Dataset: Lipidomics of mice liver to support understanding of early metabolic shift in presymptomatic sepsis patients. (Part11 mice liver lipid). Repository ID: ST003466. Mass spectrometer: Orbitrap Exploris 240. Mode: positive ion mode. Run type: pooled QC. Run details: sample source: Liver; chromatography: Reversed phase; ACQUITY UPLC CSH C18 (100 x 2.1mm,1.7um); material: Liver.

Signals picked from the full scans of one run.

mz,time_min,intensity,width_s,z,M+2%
467.125,1.41,1.5e7,3,1,-
522.204,1.41,1.3e7,5,1,33
301.058,1.41,1.2e7,3,1,-
429.089,1.41,1.2e7,3,1,19
227.022,1.41,6.5e6,3,-,-
248.059,1.41,5.5e6,4,-,-
207.033,1.41,5.0e6,4,-,-
449.114,1.41,4.7e6,5,-,-
480.309,1.48,5.3e6,4,1,4
523.097,1.51,6.6e6,3,1,31
540.124,1.51,5.0e6,3,1,32
355.070,1.56,5.8e6,4,1,18
523.097,1.87,4.7e6,3,1,31
524.371,1.90,4.6e7,5,1,6
559.131,1.99,2.0e7,6,1,36
575.105,1.99,1.9e7,6,1,41
503.108,1.99,4.6e6,5,-,-
554.176,2.00,1.3e9,5,1,34
371.101,2.00,1.0e9,5,1,18
537.149,2.00,2.8e8,5,1,33
519.139,2.00,9.7e7,5,1,38
355.070,2.00,8.3e7,5,1,19
445.120,2.00,1.7e7,5,1,28
225.043,2.00,1.5e7,5,-,-
297.082,2.00,1.4e7,5,1,-
315.093,2.00,1.2e7,5,1,17
375.094,2.00,1.1e7,5,-,-
285.010,2.00,8.1e6,3,-,-
224.063,2.00,4.8e6,5,-,-
582.207,2.01,1.4e8,5,1,42
202.078,2.01,4.9e7,4,1,-
223.064,2.01,4.3e7,5,-,-
596.223,2.01,2.4e7,5,1,30
299.062,2.01,1.6e7,4,-,-
482.324,2.01,1.3e7,4,1,-
203.086,2.01,9.9e6,4,-,-
281.053,2.01,6.3e6,5,-,-
225.061,2.01,5.2e6,5,-,-
568.192,2.02,5.0e6,6,-,-
691.529,2.16,1.2e7,5,1,10
686.574,2.16,1.0e7,4,1,10
745.514,2.16,4.8e6,4,1,11
353.266,2.17,6.9e6,4,1,3
371.101,2.23,7.6e7,4,1,19
355.070,2.23,1.0e7,4,1,16
440.410,2.25,4.4e7,4,1,4
540.124,2.27,6.2e6,5,1,30
519.139,2.35,4.7e6,4,1,32
429.089,2.41,1.1e7,4,1,23
582.207,2.41,7.5e6,5,1,34
447.099,2.41,5.2e6,4,1,24
469.081,2.58,4.6e6,4,1,25
447.099,2.59,4.9e6,4,1,26
649.124,2.89,1.9e7,7,1,58
656.226,2.90,1.0e8,7,1,45
670.242,2.90,2.0e7,7,1,-
389.112,2.90,1.8e7,5,1,-
241.074,2.90,9.1e6,6,-,-
684.258,2.90,8.9e6,6,-,-
299.062,2.90,7.9e6,5,-,-
642.210,2.90,5.0e6,7,-,-
628.194,2.91,2.5e9,5,1,42
371.101,2.91,2.4e8,5,1,19
223.064,2.91,1.5e8,6,-,-
611.168,2.91,1.2e8,6,1,39
202.078,2.91,8.6e7,4,1,-
445.120,2.91,7.3e7,5,1,25
593.158,2.91,5.8e7,6,1,37
355.070,2.91,3.5e7,5,1,26
633.150,2.91,1.9e7,6,1,48
225.060,2.91,1.6e7,5,-,-
203.086,2.91,1.6e7,4,-,-
225.043,2.91,1.3e7,4,-,-
629.127,2.91,1.2e7,5,1,-
297.083,2.91,9.1e6,4,-,-
630.125,2.91,6.8e6,6,-,-
685.258,2.91,6.6e6,5,1,-
285.010,2.91,6.1e6,5,-,-
429.089,2.91,5.5e6,5,-,-
224.063,2.92,1.7e7,6,-,-
614.142,3.03,6.3e6,5,1,36
381.298,3.13,1.5e7,3,1,-
801.576,3.13,5.4e6,3,1,13
742.637,3.14,1.1e7,4,1,11
747.592,3.14,6.2e6,5,1,13
614.143,3.19,2.5e7,4,1,41
445.120,3.22,1.5e8,3,1,25
522.204,3.22,1.4e8,3,1,28
550.235,3.22,1.0e7,4,1,28
202.078,3.22,5.8e6,5,1,-
429.089,3.23,7.7e6,3,1,20
554.176,3.25,4.1e7,3,1,34
519.139,3.25,2.5e7,3,1,28
582.207,3.25,1.0e7,3,1,35
447.099,3.25,7.7e6,3,1,25
468.441,3.26,2.6e7,3,1,5
503.108,3.26,7.8e6,4,1,30
559.131,3.26,6.0e6,5,1,32
524.130,3.27,7.1e6,4,1,30
611.168,3.28,5.8e6,3,1,40
